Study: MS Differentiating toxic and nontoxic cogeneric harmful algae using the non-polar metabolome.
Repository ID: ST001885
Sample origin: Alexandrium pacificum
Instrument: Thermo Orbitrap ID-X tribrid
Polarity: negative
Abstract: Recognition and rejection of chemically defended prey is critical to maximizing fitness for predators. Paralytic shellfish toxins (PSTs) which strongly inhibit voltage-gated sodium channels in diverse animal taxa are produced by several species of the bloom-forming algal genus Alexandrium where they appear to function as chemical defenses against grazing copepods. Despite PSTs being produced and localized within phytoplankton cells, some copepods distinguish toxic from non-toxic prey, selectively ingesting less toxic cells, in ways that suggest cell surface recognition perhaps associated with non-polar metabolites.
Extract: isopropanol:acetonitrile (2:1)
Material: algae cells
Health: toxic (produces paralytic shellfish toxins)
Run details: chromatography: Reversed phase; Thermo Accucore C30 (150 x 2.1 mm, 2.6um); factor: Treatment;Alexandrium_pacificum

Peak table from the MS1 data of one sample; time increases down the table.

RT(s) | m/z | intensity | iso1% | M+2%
174 | 459.327 | 1.2e5 | - | -
174 | 522.462 | 1.1e5 | - | -
174 | 747.484 | 5.3e5 | 43 | -
174 | 680.474 | 5.3e5 | 42 | -
174 | 723.484 | 3.9e5 | 63 | -
174 | 539.469 | 3.8e5 | 39 | -
174 | 565.483 | 2.9e5 | - | -
174 | 637.386 | 2.5e5 | 43 | -
174 | 662.464 | 2.0e5 | 38 | -
174 | 770.498 | 1.9e5 | 59 | -
174 | 637.541 | 1.7e5 | 53 | -
174 | 853.456 | 1.6e5 | 61 | -
174 | 653.463 | 1.5e5 | 48 | -
174 | 527.396 | 1.3e5 | - | -
174 | 794.489 | 1.3e5 | - | -
175 | 1027.564 | 4.3e5 | 78 | -
175 | 663.448 | 3.5e5 | 32 | -
175 | 794.452 | 2.2e5 | - | -
175 | 950.600 | 2.1e5 | 52 | -
175 | 564.442 | 1.9e5 | - | -
175 | 693.495 | 1.6e5 | - | -
175 | 735.506 | 1.6e5 | - | -
175 | 748.462 | 1.6e5 | - | -
175 | 889.536 | 1.4e5 | - | -
175 | 563.504 | 1.2e5 | - | -
175 | 883.585 | 1.2e5 | - | -
175 | 625.386 | 3.4e5 | 31 | -
175 | 787.467 | 3.2e5 | 50 | -
175 | 487.395 | 2.3e5 | - | -
175 | 789.537 | 2.0e5 | - | -
175 | 1939.132 | 1.8e5 | - | -
175 | 734.483 | 1.7e5 | - | -
175 | 927.533 | 1.6e5 | - | -
175 | 704.459 | 1.4e5 | - | -
175 | 715.479 | 1.2e5 | - | -
176 | 898.627 | 7.2e5 | 50 | 16
176 | 711.423 | 3.8e5 | 52 | -
176 | 299.099 | 2.8e5 | - | -
176 | 732.467 | 2.5e5 | 38 | -
176 | 969.535 | 1.8e5 | - | -
